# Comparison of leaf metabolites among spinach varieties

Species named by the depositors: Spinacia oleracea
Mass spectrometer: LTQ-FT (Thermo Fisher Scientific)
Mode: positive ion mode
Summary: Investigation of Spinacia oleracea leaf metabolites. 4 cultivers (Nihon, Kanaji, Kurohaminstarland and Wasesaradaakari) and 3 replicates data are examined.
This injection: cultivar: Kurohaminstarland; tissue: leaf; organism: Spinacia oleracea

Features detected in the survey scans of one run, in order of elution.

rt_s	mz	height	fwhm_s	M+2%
351	810.349	1.2e4	18	-
351	811.452	5.8e3	48	-
354	610.268	1.4e4	18	-
354	547.935	1.2e4	179	-
356	562.838	8.5e3	94	-
356	1080.886	7.9e3	43	-
360	189.017	1.1e4	21	-
360	394.331	5.6e3	14	-
360	1125.686	5.1e3	14	-
362	309.998	2.8e4	17	-
362	189.018	1.4e4	11	-
386	235.180	3.1e4	8	-
388	342.139	2.9e4	9	-
392	620.238	2.4e4	9	-
392	685.213	1.6e4	13	-
392	685.253	1.2e4	12	-
395	204.086	2.9e4	13	-
400	1386.494	3.4e4	8	-
402	380.032	3.1e4	12	-
402	704.212	3.1e4	14	-
402	266.232	2.4e4	7	-
402	249.206	2.2e4	19	-
404	864.319	3.6e4	12	-
404	1206.433	2.7e4	7	-
406	495.113	3.6e4	23	-
406	885.248	2.1e4	9	-
406	242.087	1.9e4	7	-
406	783.215	1.8e4	17	-
406	362.097	1.6e4	16	-
406	394.332	1.4e4	19	-
406	522.194	1.0e4	9	-
407	493.116	4.1e4	18	-
407	361.153	4.0e4	14	-
409	744.081	3.1e4	8	-
409	235.165	1.3e4	23	-
411	263.016	4.0e4	15	-
411	242.087	2.8e4	16	-
411	168.065	1.4e4	21	-
411	981.472	1.2e4	14	-
411	287.162	1.0e4	14	-
414	266.232	3.1e4	20	-
414	249.206	2.3e4	25	-
414	497.111	8.0e3	15	-
416	811.417	3.1e4	21	-
416	1139.647	1.0e4	14	-
416	376.042	8.8e3	14	-
417	228.107	4.1e4	5	-
417	490.176	1.7e4	14	-
417	381.035	7.4e3	12	-
419	591.152	1.9e4	7	-
419	726.358	1.7e4	14	-
419	249.035	1.0e4	7	-
429	1495.689	2.9e4	25	-
432	380.032	4.0e4	27	-
432	324.238	2.4e4	7	-
432	540.611	2.1e4	22	-
434	609.261	1.3e4	110	-
436	377.041	2.7e4	29	-
436	381.079	2.5e4	10	-
438	115.086	1.5e4	19	-
441	380.032	3.4e4	8	-
443	266.232	3.4e4	12	-
443	236.184	2.2e4	29	-
444	381.079	2.7e4	21	-
446	615.173	3.3e4	13	-
446	495.113	2.6e4	45	-
446	310.086	1.6e4	7	-
448	249.206	2.3e4	80	-
448	651.210	1.9e4	20	-
448	266.228	6.0e3	63	-
452	380.032	4.1e4	12	-
454	251.069	1.1e4	8	-
458	493.116	2.6e4	45	-
458	224.185	1.3e4	28	-
460	379.038	2.0e4	52	-
460	251.069	1.6e4	14	-
460	609.265	9.7e3	77	-
462	1139.649	1.3e4	16	-
462	198.185	8.7e3	33	-
464	497.110	6.8e3	33	-
465	377.041	2.4e4	9	-
465	324.207	9.9e3	16	-
465	168.065	9.4e3	22	-
472	224.185	1.1e4	14	-
474	242.990	9.3e3	22	-
474	204.086	8.3e3	28	-
474	188.018	7.1e3	12	-
476	236.184	1.6e4	12	-
478	380.032	4.1e4	30	-
478	377.041	2.8e4	12	-
478	222.061	1.9e4	20	-
478	391.284	1.3e4	48	-
478	294.264	1.2e4	44	-
478	609.299	4.0e3	25	-
480	811.400	7.4e3	32	-
480	218.065	5.3e3	14	-
483	159.113	1.5e4	12	-
483	359.750	8.9e3	36	-
483	304.640	6.4e3	28	-
484	378.026	1.4e4	103	-
484	366.284	1.1e4	12	-
484	483.028	8.2e3	16	-
484	625.275	5.5e3	14	-
486	377.041	2.2e4	8	-
486	224.185	1.1e4	12	-
486	242.018	7.8e3	14	-
486	143.118	6.0e3	40	-
486	222.059	5.8e3	24	-
486	322.113	5.7e3	17	-
488	159.113	1.8e4	8	-
488	607.264	7.0e3	21	-
492	308.091	2.7e4	21	-
492	394.317	8.9e3	23	-
494	360.150	3.8e4	16	-
494	376.042	1.3e4	51	-
494	195.087	9.5e3	33	-
494	539.617	8.2e3	17	-
494	352.259	8.1e3	17	-
494	405.208	4.9e3	12	-
494	392.287	4.0e3	16	-
497	377.041	3.0e4	43	-
497	150.058	1.0e4	12	-
497	188.019	7.4e3	24	-
497	177.039	7.1e3	18	-
497	497.111	6.1e3	16	-
498	810.397	1.2e4	35	-
498	304.640	7.2e3	22	-
498	360.142	3.5e3	18	-
498	150.057	3.2e3	19	-
500	1139.647	9.1e3	33	-
500	469.353	6.6e3	30	-
504	150.058	1.6e4	17	-
506	294.264	1.4e4	20	-
506	222.061	7.3e3	8	-
506	492.174	6.5e3	26	-
508	380.032	4.3e4	38	-
508	308.091	2.7e4	8	-
508	198.185	1.2e4	35	-
508	218.066	1.1e4	29	-
508	382.029	6.4e3	14	-
510	380.023	4.5e3	20	-
512	177.039	8.9e3	17	-
512	785.311	7.8e3	35	-
512	168.065	5.2e3	38	-
514	252.216	3.4e3	19	-
516	294.264	1.5e4	19	-
516	811.380	6.1e3	64	-
516	189.018	4.2e3	11	-
518	609.299	4.0e3	20	-
519	392.287	3.9e3	14	-
521	249.206	1.8e4	15	-
521	612.207	1.1e4	50	-
521	198.185	9.8e3	8	-
521	810.433	8.1e3	13	-
521	610.210	7.7e3	57	-
521	539.617	7.7e3	12	-
524	143.118	6.9e3	20	-
524	304.640	6.5e3	27	-
526	266.232	4.0e4	43	-
526	391.284	1.3e4	12	-
528	224.185	1.3e4	41	-
528	552.176	7.5e3	15	-
528	324.207	7.1e3	20	-
528	236.180	3.3e3	33	-
531	308.021	2.1e4	7	-
531	423.016	1.3e4	7	-
533	423.008	5.8e3	10	-
535	404.034	3.4e4	8	-
535	906.928	1.7e4	19	-
535	234.060	1.5e4	11	-
535	391.284	1.4e4	44	-
535	188.019	7.3e3	37	-
535	807.027	4.3e3	13	-
537	308.021	3.8e4	22	-
537	249.206	2.1e4	13	-
537	409.019	2.0e4	11	-
537	232.521	1.3e4	13	-
537	500.117	1.3e4	18	-
537	382.029	9.1e3	18	-
537	601.046	8.7e3	30	-
537	204.086	6.6e3	43	-
539	438.980	1.6e4	37	-
539	224.185	7.9e3	10	-
539	479.079	6.8e3	29	-
539	609.300	4.5e3	22	-
541	807.061	3.7e4	34	-
541	801.306	1.3e4	34	-
541	150.058	8.9e3	22	-
541	597.064	8.9e3	21	-
541	575.092	7.9e3	16	-
541	309.094	6.1e3	19	-
541	193.033	5.9e3	32	-
542	377.041	3.1e4	20	-
542	234.061	3.1e4	25	-
542	786.140	1.8e4	27	-
542	236.184	1.7e4	37	-
542	210.058	1.4e4	34	-
542	403.091	1.1e4	24	-
542	342.085	7.8e3	17	-
542	230.987	7.1e3	29	-
